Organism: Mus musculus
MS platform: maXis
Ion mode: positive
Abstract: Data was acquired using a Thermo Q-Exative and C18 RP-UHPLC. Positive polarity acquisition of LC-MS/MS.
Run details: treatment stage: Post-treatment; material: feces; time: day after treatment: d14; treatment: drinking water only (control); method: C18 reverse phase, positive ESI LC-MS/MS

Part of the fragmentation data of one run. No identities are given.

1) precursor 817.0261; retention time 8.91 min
# mz;RA
817.025;100
117.086;4
447.281;3
389.238;2
177.112;2
237.146;2
507.295;2
815.158;2
233.165;2
175.132;2
89.056;2
815.139;2
450.251;2
449.266;2

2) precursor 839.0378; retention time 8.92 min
# mz;RA
839.038;100
837.512;13
467.288;6
226.943;6
117.086;5
834.785;4
447.278;4
554.357;4
773.486;4
233.164;4
525.334;3
186.114;3
768.970;3
783.472;3

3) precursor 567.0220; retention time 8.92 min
# mz;RA
567.021;100
117.088;15
284.285;10
433.223;10
482.310;9
325.203;9
133.086;9
158.958;9
475.288;8
240.911;8
90.970;7
103.037;7
115.077;7
389.224;7

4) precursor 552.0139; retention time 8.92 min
# mz;RA
552.013;100
435.248;13
79.065;9
313.196;9
389.237;9
323.187;9
197.110;8
111.113;7
389.231;7
519.307;7
108.081;7
424.261;7
505.319;7
405.134;7

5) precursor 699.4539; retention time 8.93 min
# mz;RA
699.454;100
389.236;2
117.087;1
563.357;1
331.205;1
447.278;1
186.118;1
175.127;1
505.315;1
621.394;1
197.105;1
166.085;1
363.181;1
661.426;1

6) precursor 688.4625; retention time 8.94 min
# mz;RA
447.278;100
389.241;92
505.318;81
563.357;67
621.399;67
679.442;63
117.088;52
313.189;50
331.197;46
371.228;39
175.127;39
390.237;32
619.387;31
448.281;29

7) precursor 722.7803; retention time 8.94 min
# mz;RA
722.778;100
720.455;8
653.395;5
405.234;5
177.104;5
151.081;4
720.198;4
469.776;4
361.197;4
166.088;4
711.424;4
133.083;4
117.089;3
526.315;3

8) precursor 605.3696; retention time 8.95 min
# mz;RA
605.368;100
389.235;17
505.315;17
371.231;15
377.199;15
447.272;13
432.253;13
321.103;13
351.212;12
563.361;12
547.253;12
405.233;11
449.254;11
89.058;11

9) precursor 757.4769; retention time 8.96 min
# mz;RA
757.477;100
117.087;4
331.160;3
389.234;3
447.241;3
729.481;2
728.477;2
728.981;2
719.459;2
621.355;2
477.288;2
447.281;2
505.278;2
549.315;2

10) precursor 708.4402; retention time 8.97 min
# mz;RA
708.439;100
706.444;25
670.435;7
117.090;5
133.081;5
175.127;4
177.108;4
705.408;4
670.937;4
671.437;4
447.272;4
166.083;3
649.091;3
706.743;3

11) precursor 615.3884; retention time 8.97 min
# mz;RA
329.232;100
615.383;40
330.234;22
393.194;9
451.234;7
99.076;7
115.074;7
477.287;7
117.087;6
175.129;6
331.241;5
87.040;5
166.090;5
360.199;5

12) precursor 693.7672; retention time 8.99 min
# mz;RA
693.766;100
115.072;5
505.320;5
447.274;5
563.356;4
349.170;4
175.129;3
481.248;3
541.314;3
133.083;3
469.774;3
634.742;3
634.393;3
691.450;3

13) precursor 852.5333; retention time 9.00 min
# mz;RA
852.535;100
115.072;4
117.087;3
313.185;3
233.166;3
521.272;3
215.155;2
695.385;2
186.119;2
390.244;2
175.126;2
623.401;2
197.110;2
637.351;2

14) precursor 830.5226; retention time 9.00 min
# mz;RA
830.522;100
117.088;3
103.038;3
389.237;2
477.249;2
176.132;2
709.413;2
233.169;2
593.326;2
361.172;2
175.126;2
795.018;2
166.123;2
186.116;2

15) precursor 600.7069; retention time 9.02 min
# mz;RA
600.705;100
465.248;6
117.088;6
407.214;6
133.079;5
581.326;5
505.315;5
363.186;4
118.090;4
523.293;4
226.019;4
447.277;4
563.349;4
319.125;4

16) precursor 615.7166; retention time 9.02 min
# mz;RA
615.715;100
330.234;11
329.231;10
447.254;8
175.125;7
613.025;7
447.267;6
545.351;6
407.217;6
389.226;5
349.170;5
115.070;5
360.208;5
447.280;5

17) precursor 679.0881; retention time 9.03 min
# mz;RA
679.087;100
117.087;6
676.404;5
315.166;3
449.256;3
396.224;3
177.103;3
360.198;3
483.283;3
534.311;3
445.275;3
520.797;3
619.730;3
144.069;3

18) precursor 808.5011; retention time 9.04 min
# mz;RA
808.501;100
175.126;3
779.994;3
447.274;2
233.165;2
779.488;2
491.263;2
781.459;2
665.383;2
375.181;2
780.494;2
786.140;2
99.078;1
549.304;1

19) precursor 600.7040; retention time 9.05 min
# mz;RA
600.703;100
447.272;7
103.037;6
396.215;5
389.237;5
454.263;5
483.280;4
561.335;4
390.229;4
99.075;4
512.803;4
424.237;4
117.087;4
541.825;4

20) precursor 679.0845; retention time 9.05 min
# mz;RA
679.083;100
578.344;3
233.166;3
676.153;3
117.086;3
462.268;3
675.905;2
374.195;2
389.236;2
133.080;2
361.206;2
571.337;2
599.359;2
108.079;2

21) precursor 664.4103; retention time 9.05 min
# mz;RA
664.408;100
421.223;5
661.723;4
505.299;3
609.376;3
186.111;3
133.078;3
448.277;3
407.170;3
99.080;3
623.377;3
361.202;3
662.408;3
435.229;3

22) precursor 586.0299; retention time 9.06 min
# mz;RA
586.028;100
299.127;12
584.349;11
301.142;11
505.311;5
447.273;5
87.044;4
233.164;4
117.087;4
432.260;4
316.174;4
435.235;4
461.264;4
377.198;3

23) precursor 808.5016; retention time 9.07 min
# mz;RA
808.503;100
117.086;4
447.274;2
723.433;2
505.317;2
779.502;2
219.112;2
175.127;2
103.035;2
233.162;2
179.089;2
186.117;1
772.506;1
157.094;1

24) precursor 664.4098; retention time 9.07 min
# mz;RA
664.409;100
157.114;6
609.383;5
89.058;5
661.398;5
133.084;4
117.089;4
662.047;3
621.396;3
505.310;3
481.249;3
662.422;3
382.192;3
453.263;3

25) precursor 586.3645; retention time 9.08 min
# mz;RA
586.364;100
301.140;18
584.347;10
584.597;8
299.126;8
133.084;7
374.210;6
584.850;6
583.669;6
447.271;5
302.144;5
97.060;5
563.342;5
117.086;5

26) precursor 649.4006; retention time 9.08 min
# mz;RA
649.398;100
117.085;9
646.712;5
255.143;5
144.070;5
476.272;5
407.167;5
166.081;5
374.207;4
115.072;4
389.229;4
463.272;4
647.050;4
447.247;4

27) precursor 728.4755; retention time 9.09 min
# mz;RA
728.475;100
117.087;2
621.395;2
563.356;1
505.317;1
679.436;1
447.279;1
622.406;1
175.130;1
233.165;1
680.444;1
389.240;1
448.279;1
313.185;1

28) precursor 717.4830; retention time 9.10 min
# mz;RA
447.279;100
117.087;84
389.240;78
505.319;73
563.359;56
621.400;53
331.198;49
679.436;45
313.187;39
175.127;38
186.118;35
564.365;31
390.242;30
448.283;30

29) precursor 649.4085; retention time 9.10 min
# mz;RA
649.405;100
117.087;5
646.727;5
115.072;4
336.192;4
647.051;4
352.203;4
255.146;4
647.396;4
87.045;4
389.234;4
625.354;3
447.274;3
102.066;3

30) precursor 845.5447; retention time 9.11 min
# mz;RA
845.546;100
842.545;3
186.117;3
842.874;3
331.200;2
841.891;2
842.217;2
449.264;2
133.087;2
489.289;2
507.301;2
843.551;2
157.119;2
233.167;2

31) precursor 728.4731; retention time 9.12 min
# mz;RA
728.474;100
389.236;2
447.280;2
331.196;2
505.321;1
563.358;1
233.165;1
117.088;1
506.322;1
175.127;1
621.399;1
679.441;1
390.242;1
448.283;1

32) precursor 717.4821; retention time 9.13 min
# mz;RA
447.279;100
389.237;94
505.319;70
117.087;69
563.357;60
621.395;59
331.196;53
679.434;45
175.128;41
713.778;28
448.286;27
622.403;26
313.187;25
255.148;25

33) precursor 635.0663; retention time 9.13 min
# mz;RA
635.064;100
632.378;7
631.881;5
633.043;4
389.231;3
99.079;3
177.107;3
633.389;3
133.083;3
393.194;3
505.309;3
144.073;3
620.880;3
419.251;3

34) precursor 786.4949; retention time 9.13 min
# mz;RA
786.496;100
117.086;5
757.497;4
757.995;4
727.448;4
742.790;4
742.120;3
186.118;3
175.127;2
758.501;2
727.783;2
505.311;2
742.454;2
448.280;2

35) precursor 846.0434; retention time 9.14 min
# mz;RA
846.044;100
844.518;11
842.549;5
842.217;4
841.880;4
651.370;4
175.125;3
593.324;3
623.374;3
843.220;3
447.276;2
607.392;2
117.084;2
679.434;2

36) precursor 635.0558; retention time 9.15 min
# mz;RA
635.053;100
505.304;7
447.272;5
389.229;5
117.084;4
467.275;4
631.871;4
313.177;3
567.306;3
338.182;3
632.123;3
632.624;3
633.124;3
523.280;3

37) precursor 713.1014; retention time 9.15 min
# mz;RA
713.099;100
621.381;5
389.226;4
505.311;4
563.342;3
117.084;3
447.274;3
679.424;2
711.069;2
115.072;2
681.406;2
469.258;2
349.161;2
711.401;2

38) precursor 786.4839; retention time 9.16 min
# mz;RA
786.482;100
117.086;4
157.116;4
757.485;4
742.779;4
505.302;4
742.447;3
728.103;3
563.344;3
197.102;3
389.232;3
447.269;3
233.163;2
175.125;2

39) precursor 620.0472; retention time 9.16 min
# mz;RA
620.045;100
539.979;16
477.967;11
581.316;6
117.085;5
371.219;5
233.161;5
447.271;5
157.115;4
617.686;4
413.959;4
393.949;4
557.992;4
521.305;4

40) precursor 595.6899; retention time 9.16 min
# mz;RA
595.689;100
417.233;11
505.306;11
563.345;7
377.200;7
463.240;7
446.755;7
441.237;6
522.320;6
579.306;6
504.287;6
446.250;6
117.084;6
477.286;6

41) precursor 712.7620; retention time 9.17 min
# mz;RA
712.762;100
133.078;4
144.067;3
108.081;3
115.070;3
681.401;2
561.325;2
347.182;2
367.201;2
117.086;2
445.251;2
621.391;2
666.736;2
433.234;2

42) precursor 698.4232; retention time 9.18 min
# mz;RA
698.422;100
117.083;4
133.077;3
305.140;3
396.212;2
349.165;2
403.228;2
639.065;2
695.415;2
329.175;2
623.359;2
695.730;2
177.104;2
563.335;2

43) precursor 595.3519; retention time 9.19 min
# mz;RA
595.354;100
447.271;19
117.084;19
433.251;15
572.018;12
89.055;11
233.162;10
133.082;10
273.153;10
391.217;10
491.282;10
424.252;10
463.221;9
477.267;9

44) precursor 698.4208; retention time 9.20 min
# mz;RA
698.421;100
695.407;3
696.060;3
463.263;2
99.075;2
475.274;2
507.291;2
432.245;2
117.084;2
133.078;2
157.112;2
177.102;2
683.384;2
667.388;2

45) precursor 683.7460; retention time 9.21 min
# mz;RA
683.746;100
681.049;5
681.397;4
99.076;3
115.067;3
177.099;2
680.725;2
133.079;2
527.274;2
435.238;2
117.084;2
453.764;2
410.231;2
639.365;2

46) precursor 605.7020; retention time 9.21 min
# mz;RA
605.702;100
389.228;7
133.076;4
421.213;4
117.083;4
491.289;3
595.344;3
313.179;3
432.249;3
439.247;3
447.270;3
563.343;3
461.261;3
233.163;2

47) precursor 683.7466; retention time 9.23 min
# mz;RA
683.747;100
621.374;3
133.078;3
680.723;2
681.395;2
347.183;2
629.057;2
432.246;2
637.368;2
103.032;2
681.057;2
563.335;2
388.225;2
405.217;2

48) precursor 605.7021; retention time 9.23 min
# mz;RA
605.702;100
447.268;5
117.084;4
389.230;4
377.191;3
175.126;3
490.782;3
537.291;3
133.080;3
603.370;2
551.307;2
602.678;2
461.262;2
432.248;2

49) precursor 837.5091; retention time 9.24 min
# mz;RA
837.509;100
791.466;3
791.132;3
525.318;3
790.797;3
679.415;3
447.271;3
438.265;3
467.279;3
117.085;2
505.300;2
835.156;2
233.159;2
438.758;2

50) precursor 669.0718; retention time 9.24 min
# mz;RA
669.071;100
666.044;4
667.370;4
666.382;3
477.278;3
133.080;3
447.242;2
666.711;2
147.094;2
490.280;2
175.123;2
537.302;2
144.067;2
255.140;2

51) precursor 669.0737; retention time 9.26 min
# mz;RA
669.073;100
667.377;4
117.084;3
255.142;3
319.153;2
360.192;2
667.047;2
476.266;2
389.228;2
505.295;2
639.366;2
666.384;2
367.199;2
666.048;1

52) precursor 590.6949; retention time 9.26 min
# mz;RA
590.692;100
588.346;5
447.267;5
588.096;4
331.191;4
588.589;4
391.208;3
439.249;3
389.230;3
255.141;3
497.302;3
313.182;3
377.194;2
507.287;2

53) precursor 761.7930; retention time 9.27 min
# mz;RA
761.792;100
757.981;87
758.483;67
758.983;34
759.484;17
757.480;7
759.983;5
728.464;3
411.231;3

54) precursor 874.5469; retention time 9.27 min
# mz;RA
874.546;100
681.406;3
391.208;3
157.114;2
186.114;2
389.237;2
621.381;2
333.170;2
175.124;2
233.163;2
871.530;2
623.363;2
117.086;2
739.446;2

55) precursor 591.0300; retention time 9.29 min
# mz;RA
591.030;100
447.268;6
389.228;5
371.221;4
377.191;4
331.191;3
391.213;3
588.346;3
390.236;3
505.316;3
521.298;3
487.301;3
507.284;3
410.226;3

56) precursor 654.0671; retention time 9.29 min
# mz;RA
654.066;100
651.711;5
565.328;3
419.237;2
177.103;2
360.193;2
391.213;2
651.386;2
579.330;2
507.293;2
607.363;2
652.050;2
505.304;2
319.166;2

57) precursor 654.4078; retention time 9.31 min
# mz;RA
654.407;100
87.041;2
175.125;2
447.272;2
505.309;2
117.086;2
133.083;2
651.715;2
89.057;2
371.216;2
483.266;2
389.228;2
377.193;1
625.353;1

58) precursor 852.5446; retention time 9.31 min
# mz;RA
852.544;100
117.085;3
389.234;2
233.163;2
347.191;2
563.351;2
175.128;1
194.108;1
447.276;1
505.313;1
637.393;1
405.232;1
621.390;1
737.477;1

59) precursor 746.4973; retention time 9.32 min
# mz;RA
447.274;100
389.234;95
505.315;80
563.354;66
117.086;54
621.392;52
679.435;50
737.474;45
175.125;40
313.187;33
448.275;30
115.071;29
564.354;27
233.164;27

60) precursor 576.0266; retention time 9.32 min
# mz;RA
576.025;100
447.269;5
389.240;4
571.336;3
330.179;3
505.319;3
117.085;3
388.231;3
374.224;3
489.283;3
359.196;3
373.211;3
431.736;3
564.354;3

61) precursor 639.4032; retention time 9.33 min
# mz;RA
639.403;100
637.380;3
447.283;3
635.881;3
389.237;3
637.164;3
636.911;2
117.088;2
563.366;2
637.049;2
505.319;2
637.664;2
636.146;2
581.331;2

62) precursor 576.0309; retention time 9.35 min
# mz;RA
576.030;100
233.164;11
389.239;11
447.280;7
433.224;6
387.220;5
390.243;5
491.273;5
117.088;5
505.320;4
139.069;4
487.303;4
448.297;4
489.294;4

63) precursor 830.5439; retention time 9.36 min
# mz;RA
830.546;100
447.281;2
117.089;2
810.174;2
389.243;2
419.249;1
477.289;1
651.413;1
810.519;1
621.401;1
233.168;1
186.117;1
810.848;1
448.290;1

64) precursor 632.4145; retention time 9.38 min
# mz;RA
117.088;100
447.281;87
425.250;51
629.726;49
133.083;47
630.059;46
313.191;42
305.148;42
505.319;38
363.189;38
331.200;36
438.272;36
389.243;35
409.255;35

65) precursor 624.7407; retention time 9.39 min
# mz;RA
624.739;100
622.020;24
623.026;5
540.000;3
389.245;3
505.327;2
563.368;2
477.980;2
447.288;2
117.090;2
622.105;2
317.188;2
115.075;1
621.411;1

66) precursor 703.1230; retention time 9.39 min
# mz;RA
703.121;100
133.083;2
700.775;2
419.254;2
476.287;1
462.276;1
377.208;1
99.081;1
381.227;1
549.347;1
117.090;1
700.108;1
151.082;1
255.151;1

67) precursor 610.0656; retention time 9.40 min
# mz;RA
610.064;100
389.242;6
435.253;5
175.130;4
447.288;4
391.228;4
477.291;4
377.212;3
117.090;3
608.033;3
493.287;3
491.310;3
347.193;3
361.215;3

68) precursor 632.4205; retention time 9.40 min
# mz;RA
389.244;100
610.402;91
447.283;90
396.237;81
117.088;78
305.150;75
363.197;74
425.254;66
630.072;65
630.401;65
454.275;60
610.724;60
313.198;59
133.083;55

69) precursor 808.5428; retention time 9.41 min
# mz;RA
808.543;100
607.398;2
505.328;2
491.315;2
117.091;2
115.073;1
175.130;1
389.244;1
233.170;1
751.816;1
563.367;1
723.477;1
766.492;1
375.232;1

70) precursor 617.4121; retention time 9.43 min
# mz;RA
389.242;100
380.240;65
374.222;60
409.263;57
403.243;54
447.289;54
319.166;53
377.206;49
615.392;42
117.090;41
615.056;41
614.723;38
563.370;35
87.045;35

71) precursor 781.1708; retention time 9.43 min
# mz;RA
781.171;100
447.287;6
133.085;5
505.326;4
389.244;4
621.411;4
233.173;3
779.518;3
755.458;3
679.455;3
117.089;3
563.371;3
737.495;3
418.253;2

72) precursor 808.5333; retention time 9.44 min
# mz;RA
808.534;100
766.151;2
447.279;2
805.161;2
175.129;2
766.482;2
433.269;1
805.829;1
117.089;1
804.850;1
752.143;1
115.071;1
751.130;1
157.118;1

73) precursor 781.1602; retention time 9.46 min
# mz;RA
781.160;100
447.280;11
117.088;10
621.405;8
505.324;8
563.362;7
175.128;7
389.243;6
679.441;6
737.474;5
186.120;5
680.443;4
233.172;4
778.503;4

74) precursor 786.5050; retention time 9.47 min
# mz;RA
786.506;100
563.352;2
505.312;1
447.274;1
737.470;1
766.138;1
679.431;1
389.234;1
766.466;1
621.392;1
186.115;1
175.124;1
233.164;1
157.096;1

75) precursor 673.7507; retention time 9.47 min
# mz;RA
673.750;100
672.149;3
115.070;2
133.079;2
117.085;2
447.264;2
393.192;1
671.906;1
157.113;1
671.060;1
389.229;1
451.230;1
375.219;1
651.396;1

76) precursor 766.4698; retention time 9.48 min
# mz;RA
766.470;100
117.087;3
157.115;3
175.126;3
233.164;3
389.218;3
712.434;2
133.082;2
166.080;2
719.415;2
479.249;2
468.281;2
709.432;2
565.322;2

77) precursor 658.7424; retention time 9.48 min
# mz;RA
658.740;100
656.384;5
477.280;3
175.123;2
421.217;2
117.085;2
133.079;2
479.264;2
313.182;2
657.046;1
449.259;1
433.257;1
417.252;1
445.260;1

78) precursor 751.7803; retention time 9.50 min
# mz;RA
751.781;100
144.067;2
749.091;2
177.099;2
697.741;2
108.079;2
375.211;1
521.289;1
491.256;1
483.268;1
89.055;1
439.243;1
418.225;1
433.234;1

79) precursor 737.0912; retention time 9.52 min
# mz;RA
737.092;100
734.066;2
623.343;1
447.260;1
363.168;1
347.169;1
688.736;1
359.182;1
454.247;1
490.267;1
673.705;1
377.189;1
403.215;1
734.742;1

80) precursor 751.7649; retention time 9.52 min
# mz;RA
751.767;100
697.394;4
133.074;2
697.729;2
313.171;2
708.644;2
749.069;2
454.237;2
505.287;2
375.197;2
521.282;2
725.406;2
157.108;2
739.426;2

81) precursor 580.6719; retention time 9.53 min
# mz;RA
580.672;100
447.258;4
505.291;4
563.328;3
389.218;3
361.188;2
313.173;2
405.207;2
390.220;2
419.228;2
561.317;2
331.180;2
395.218;2
453.243;2

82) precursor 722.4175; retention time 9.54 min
# mz;RA
722.417;100
133.075;3
720.054;3
674.052;2
719.391;2
673.723;2
673.385;2
117.080;2
483.258;2
719.728;1
674.388;1
177.098;1
432.235;1
720.394;1

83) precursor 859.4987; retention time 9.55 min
# mz;RA
859.500;100
815.114;5
800.775;4
815.452;4
447.244;3
800.451;3
801.116;3
814.787;2
389.208;2
767.435;2
737.415;2
593.318;2
800.105;2
856.835;2

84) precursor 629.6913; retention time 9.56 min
# mz;RA
629.690;100
628.093;12
627.840;10
117.079;4
417.219;2
391.191;2
361.179;2
447.245;2
435.215;2
319.134;2
347.173;2
551.283;2
175.115;2
419.216;2

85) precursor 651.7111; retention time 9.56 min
# mz;RA
630.023;100
389.212;79
447.246;70
396.199;68
649.021;66
629.687;64
117.080;60
512.271;56
649.691;53
650.103;52
363.162;46
541.298;46
629.352;45
483.747;44

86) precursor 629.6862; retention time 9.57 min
# mz;RA
629.685;100
627.833;5
628.084;5
117.079;2
563.318;2
380.206;2
493.244;2
447.246;2
505.282;2
389.208;2
99.069;2
497.266;2
419.217;1
424.727;1

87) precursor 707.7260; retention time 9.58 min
# mz;RA
707.727;100
424.225;2
432.221;2
705.038;2
449.225;2
659.038;2
505.269;2
177.094;1
117.079;1
405.205;1
446.233;1
389.204;1
468.246;1
432.719;1

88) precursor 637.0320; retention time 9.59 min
# mz;RA
389.208;100
313.162;93
447.245;90
403.203;84
432.218;77
331.171;66
635.339;65
519.272;62
117.079;61
505.281;60
175.114;56
435.211;55
634.349;54
377.172;53

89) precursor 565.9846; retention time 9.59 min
# mz;RA
565.984;100
447.237;8
389.211;5
117.079;4
434.236;4
144.064;3
422.228;3
489.275;3
549.294;3
460.255;3
429.229;3
87.036;3
214.096;3
257.112;3

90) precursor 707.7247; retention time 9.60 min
# mz;RA
707.726;100
117.079;2
447.244;2
507.258;2
475.243;1
453.238;1
461.240;1
497.263;1
493.246;1
653.342;1
505.274;1
396.192;1
389.207;1
403.200;1

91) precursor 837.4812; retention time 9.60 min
# mz;RA
837.481;100
785.763;3
785.427;2
621.346;2
447.244;2
175.113;2
786.097;2
815.113;1
563.311;1
814.772;1
786.418;1
737.420;1
622.348;1
722.389;1
